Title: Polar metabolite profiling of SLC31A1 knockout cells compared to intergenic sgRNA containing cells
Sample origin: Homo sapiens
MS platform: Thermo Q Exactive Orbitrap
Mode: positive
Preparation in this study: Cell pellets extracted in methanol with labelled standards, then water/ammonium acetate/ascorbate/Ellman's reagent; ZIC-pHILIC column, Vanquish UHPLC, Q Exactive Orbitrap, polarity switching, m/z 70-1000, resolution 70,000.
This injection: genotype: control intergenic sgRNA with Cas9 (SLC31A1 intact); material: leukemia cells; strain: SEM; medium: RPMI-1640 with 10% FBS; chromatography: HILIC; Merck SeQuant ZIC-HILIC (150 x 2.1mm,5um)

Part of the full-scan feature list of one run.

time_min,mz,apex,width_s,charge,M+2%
10.32,289.103,4.4e5,50,-,-
10.32,244.048,3.7e5,18,-,-
10.32,630.069,3.5e5,13,-,-
10.32,166.087,2.5e5,7,-,-
10.32,166.097,2.4e5,27,-,-
10.32,112.039,2.4e5,52,-,-
10.34,374.107,1.6e6,17,1,-
10.34,166.015,8.9e5,15,-,-
10.34,305.097,7.8e5,33,-,-
10.34,194.045,5.5e5,15,-,-
10.34,227.066,4.1e5,16,-,-
10.34,111.055,3.4e5,16,-,-
10.34,166.058,3.3e5,17,-,-
10.34,207.097,3.2e5,20,-,-
10.34,361.102,2.3e5,9,-,-
10.34,425.118,2.1e5,12,-,-
10.36,212.055,1.9e6,24,1,-
10.36,360.139,3.8e5,13,-,-
10.36,189.087,3.2e5,33,-,-
10.36,197.056,2.5e5,37,-,-
10.38,196.081,9.4e5,15,-,-
10.38,182.045,9.1e5,52,-,-
10.40,215.066,8.1e5,16,-,-
10.40,197.092,7.7e5,29,-,-
10.40,252.048,7.6e5,12,-,-
10.40,245.077,5.6e5,36,-,-
10.40,400.243,2.7e5,422,-,-
10.40,276.119,2.6e5,13,-,-
10.42,340.063,5.9e5,9,-,-
10.42,185.056,5.2e5,18,-,-
10.42,299.087,4.2e5,22,-,-
10.42,229.082,3.9e5,23,-,-
10.42,266.123,2.9e5,30,-,-
10.42,158.154,2.4e5,69,-,-
10.42,139.039,2.4e5,29,-,-
10.43,304.102,1.8e6,32,1,-
10.43,255.047,5.6e5,9,-,-
10.43,315.118,3.1e5,15,-,-
10.43,168.065,2.3e5,60,-,-
10.43,445.977,2.2e5,31,-,-
